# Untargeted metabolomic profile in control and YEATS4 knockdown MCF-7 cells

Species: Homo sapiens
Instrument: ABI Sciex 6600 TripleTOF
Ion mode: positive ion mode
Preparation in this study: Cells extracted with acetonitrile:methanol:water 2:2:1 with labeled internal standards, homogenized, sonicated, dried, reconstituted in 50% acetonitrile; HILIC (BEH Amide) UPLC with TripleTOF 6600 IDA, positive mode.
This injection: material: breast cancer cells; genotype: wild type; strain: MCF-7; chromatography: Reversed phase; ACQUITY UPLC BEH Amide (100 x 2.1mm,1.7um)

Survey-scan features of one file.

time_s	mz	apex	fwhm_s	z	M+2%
365	802.319	9.6e3	5	-	-
365	322.123	9.3e3	6	1	-
365	956.368	7.8e3	3	-	-
365	125.003	5.7e3	4	-	-
365	261.614	5.3e3	3	-	-
365	199.044	4.5e3	4	-	-
365	1051.949	4.4e3	2	-	-
365	414.100	4.2e3	3	-	-
365	340.112	3.3e3	5	-	-
365	593.215	2.0e3	4	-	-
365	820.330	2.0e3	3	-	-
365	537.721	1.3e4	4	-	-
365	361.222	1.2e4	5	-	-
365	283.120	1.0e4	5	-	-
365	641.200	7.3e3	5	-	-
365	619.218	6.6e3	3	-	-
365	322.117	6.5e3	5	-	-
365	545.204	5.6e3	6	1	-
365	941.396	5.2e3	4	-	-
365	367.081	4.2e3	15	-	-
365	898.309	4.0e3	4	1	-
365	527.220	3.4e3	4	-	-
365	535.572	3.1e3	7	-	-
365	299.077	2.0e3	8	-	-
365	618.739	2.0e3	4	-	-
365	421.147	1.6e3	7	-	-
365	1155.437	1.6e3	4	-	-
365	740.391	1.6e3	6	-	-
365	601.199	1.6e3	5	-	-
365	492.693	1.4e3	6	-	-
366	641.195	8.4e3	6	1	-
366	404.144	5.5e3	8	-	-
366	991.418	4.9e3	3	-	-
366	640.195	3.3e3	4	-	-
366	386.135	3.1e3	6	-	-
366	383.082	2.5e3	8	-	-
366	305.102	2.4e3	6	-	-
366	657.176	2.3e3	6	-	-
366	627.202	2.2e3	6	-	-
366	121.072	2.0e3	8	-	-
366	306.102	2.0e3	6	-	-
366	873.342	2.0e3	3	-	-
366	563.214	2.0e3	5	-	-
366	684.220	1.6e3	4	-	-
367	320.104	1.2e4	3	-	-
367	384.081	1.1e4	8	-	-
367	750.276	7.9e3	2	-	-
367	404.149	6.8e3	7	-	-
367	237.000	6.2e3	3	-	-
367	400.054	3.3e3	5	-	-
367	902.371	2.9e3	3	-	-
367	931.391	2.8e3	4	-	-
367	179.055	2.8e3	2	-	-
367	714.275	2.6e3	3	-	-
367	274.103	2.3e3	8	-	-
367	707.282	2.2e3	6	-	-
367	272.029	2.0e3	7	-	-
367	403.151	2.0e3	7	-	-
367	267.117	2.0e3	10	-	-
367	71.954	1.6e3	22	-	-
367	270.155	1.6e3	6	-	-
367	336.102	1.1e4	4	-	-
367	70.067	9.9e3	5	-	-
367	493.163	5.4e3	3	-	-
367	208.177	4.1e3	6	-	-
367	645.247	3.4e3	3	-	-
367	432.240	2.5e3	3	-	-
367	141.069	2.4e3	3	-	-
367	236.051	2.0e3	3	-	-
367	343.093	2.0e3	3	-	-
367	536.187	2.0e3	15	-	-
367	674.278	2.0e3	4	-	-
367	758.253	1.6e3	2	-	-
367	352.128	1.6e3	6	-	-
368	841.441	7.9e3	3	1	-
368	214.068	6.6e3	6	-	-
368	114.059	5.1e3	2	-	-
368	116.074	4.9e3	4	-	-
368	132.081	3.1e3	6	-	-
368	140.006	3.0e3	23	-	-
368	658.404	2.6e3	5	1	-
368	71.071	1.9e3	3	-	-
368	151.055	1.9e3	7	-	-
368	369.073	1.7e3	4	-	-
369	98.978	8.0e3	19	-	-
369	169.064	6.5e3	4	-	-
369	178.064	5.5e3	4	-	-
369	385.142	4.7e3	11	-	-
369	115.090	4.5e3	5	-	-
369	101.073	3.6e3	12	-	-
369	152.036	2.6e3	10	-	-
369	547.320	2.5e3	3	-	-
369	266.125	2.4e3	4	-	-
369	250.996	2.2e3	4	-	-
369	355.087	2.1e3	10	-	-
369	181.065	1.5e3	3	-	-
369	406.194	1.4e3	3	-	-
369	149.028	6.6e3	20	-	-
369	74.062	6.1e3	6	-	-
369	517.151	5.0e3	2	-	-
